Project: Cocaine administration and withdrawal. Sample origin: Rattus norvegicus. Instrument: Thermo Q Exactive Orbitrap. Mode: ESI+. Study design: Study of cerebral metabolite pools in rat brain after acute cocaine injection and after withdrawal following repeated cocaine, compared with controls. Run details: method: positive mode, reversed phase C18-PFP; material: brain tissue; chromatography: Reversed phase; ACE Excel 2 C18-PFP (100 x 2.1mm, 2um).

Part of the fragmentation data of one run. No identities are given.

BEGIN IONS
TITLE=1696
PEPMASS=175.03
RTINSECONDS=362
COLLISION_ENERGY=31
143.00 100
END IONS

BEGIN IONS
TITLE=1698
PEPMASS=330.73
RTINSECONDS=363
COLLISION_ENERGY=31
297.76 29
298.76 100
315.58 3
316.58 9
END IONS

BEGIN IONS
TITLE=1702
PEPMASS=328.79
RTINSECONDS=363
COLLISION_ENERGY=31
296.71 100
314.63 8
END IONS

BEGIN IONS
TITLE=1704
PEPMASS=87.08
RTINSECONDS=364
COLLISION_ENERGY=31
55.06 100
57.17 10
69.15 59
END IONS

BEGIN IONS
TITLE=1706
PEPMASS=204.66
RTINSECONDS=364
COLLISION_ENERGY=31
158.03 6
158.99 8
160.04 10
160.95 100
170.12 15
171.99 8
172.96 7
178.97 22
186.16 17
187.13 38
END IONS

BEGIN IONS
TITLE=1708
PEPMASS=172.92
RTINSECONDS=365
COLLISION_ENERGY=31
141.06 100
END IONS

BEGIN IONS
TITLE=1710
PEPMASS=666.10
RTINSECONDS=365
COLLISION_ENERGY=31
605.34 59
609.30 47
619.23 96
620.13 57
632.63 73
633.36 100
634.30 48
643.47 63
647.26 77
648.50 93
END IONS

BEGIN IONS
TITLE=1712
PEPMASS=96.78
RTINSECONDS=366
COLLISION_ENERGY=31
55.26 100
67.06 18
69.21 58
79.05 37
END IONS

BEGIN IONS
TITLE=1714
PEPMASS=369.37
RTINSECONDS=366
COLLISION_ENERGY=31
135.16 59
147.18 61
161.15 84
189.20 60
203.19 63
233.29 61
243.20 100
257.23 59
259.22 59
287.32 60
END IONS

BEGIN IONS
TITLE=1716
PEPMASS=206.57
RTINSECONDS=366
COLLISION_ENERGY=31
151.20 8
161.10 7
163.04 10
173.89 100
175.04 9
179.03 8
188.01 12
189.06 8
191.29 15
192.02 7
END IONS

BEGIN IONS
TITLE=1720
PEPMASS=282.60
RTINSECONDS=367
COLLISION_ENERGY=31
223.08 17
236.02 21
237.06 36
239.00 25
247.35 13
250.02 47
251.05 59
263.99 18
265.09 100
266.11 14
END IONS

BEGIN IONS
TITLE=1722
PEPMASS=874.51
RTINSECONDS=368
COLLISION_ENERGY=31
573.51 12
574.97 11
575.58 37
576.48 18
599.50 48
600.48 20
601.53 12
855.62 100
856.67 55
857.61 11
END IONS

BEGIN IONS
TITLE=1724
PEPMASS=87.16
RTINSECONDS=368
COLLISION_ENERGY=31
55.10 100
57.16 10
69.17 59
END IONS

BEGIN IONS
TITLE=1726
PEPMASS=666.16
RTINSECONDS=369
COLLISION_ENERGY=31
327.37 46
383.21 59
605.13 88
609.30 64
620.88 52
633.38 47
634.63 91
647.29 100
650.32 43
656.59 40
END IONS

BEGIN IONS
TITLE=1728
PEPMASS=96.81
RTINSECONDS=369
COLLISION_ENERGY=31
55.25 29
69.17 53
79.08 100
END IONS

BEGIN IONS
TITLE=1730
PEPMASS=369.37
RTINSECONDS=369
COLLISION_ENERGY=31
135.14 55
147.12 54
161.21 82
189.25 52
203.22 60
233.19 60
243.27 100
257.33 53
259.35 51
287.29 52
END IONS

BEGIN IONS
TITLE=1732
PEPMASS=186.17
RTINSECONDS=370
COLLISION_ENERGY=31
110.05 68
111.18 10
123.21 23
143.10 11
151.14 14
153.04 24
154.03 16
167.04 61
168.25 40
169.03 100
END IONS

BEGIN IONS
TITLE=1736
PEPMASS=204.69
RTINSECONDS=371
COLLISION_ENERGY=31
159.00 6
160.08 12
160.99 100
170.08 11
172.11 13
173.05 6
176.94 9
179.02 24
186.05 29
187.02 54
END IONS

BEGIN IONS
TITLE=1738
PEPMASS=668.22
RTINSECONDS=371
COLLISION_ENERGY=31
288.91 3
362.16 3
369.32 73
370.43 100
649.50 10
650.33 12
END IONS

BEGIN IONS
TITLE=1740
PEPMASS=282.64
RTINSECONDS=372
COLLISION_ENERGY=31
153.14 26
220.03 22
235.96 24
237.06 60
238.09 29
239.08 39
249.98 76
251.04 76
264.07 48
265.12 100
END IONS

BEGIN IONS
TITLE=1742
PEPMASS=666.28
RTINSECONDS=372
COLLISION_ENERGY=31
296.64 29
583.37 25
619.39 30
623.52 27
633.13 45
635.24 37
636.02 42
647.78 100
649.25 48
656.56 26
END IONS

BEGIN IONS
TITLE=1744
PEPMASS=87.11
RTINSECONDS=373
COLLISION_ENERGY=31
55.08 100
57.18 8
69.16 50
END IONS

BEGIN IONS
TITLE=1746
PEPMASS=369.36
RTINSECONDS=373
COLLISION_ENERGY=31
135.19 65
147.15 54
161.12 76
189.15 48
203.25 55
233.17 59
243.25 100
257.27 49
259.22 57
287.32 62
END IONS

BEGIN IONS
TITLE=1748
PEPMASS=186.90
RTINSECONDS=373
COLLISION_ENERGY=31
127.09 17
140.35 13
141.16 14
142.98 54
154.19 23
155.07 100
159.16 21
168.12 29
169.06 89
170.00 26
END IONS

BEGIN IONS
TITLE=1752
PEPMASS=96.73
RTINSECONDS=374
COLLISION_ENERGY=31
52.87 22
55.21 100
66.73 11
68.94 78
79.13 18
END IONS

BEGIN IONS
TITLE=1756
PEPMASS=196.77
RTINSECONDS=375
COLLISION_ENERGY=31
137.22 13
151.02 18
152.99 28
154.11 28
163.97 71
165.01 52
167.04 100
168.08 13
177.98 43
179.14 87
END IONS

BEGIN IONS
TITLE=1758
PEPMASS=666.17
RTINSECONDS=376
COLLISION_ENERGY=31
485.21 88
620.08 49
633.15 42
636.71 42
642.23 39
643.14 100
645.19 42
648.46 90
649.32 61
656.28 87
END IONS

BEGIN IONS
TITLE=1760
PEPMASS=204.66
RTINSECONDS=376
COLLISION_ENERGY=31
158.99 10
160.28 24
160.97 100
170.12 9
171.98 18
173.01 20
177.04 10
178.97 22
186.07 50
187.12 52
END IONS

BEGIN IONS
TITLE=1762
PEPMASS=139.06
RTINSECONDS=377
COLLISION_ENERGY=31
107.06 65
121.05 100
125.09 12
139.07 12
END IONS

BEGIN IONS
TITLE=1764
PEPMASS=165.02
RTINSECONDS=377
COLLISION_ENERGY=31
117.95 3
132.03 17
133.00 100
133.94 9
END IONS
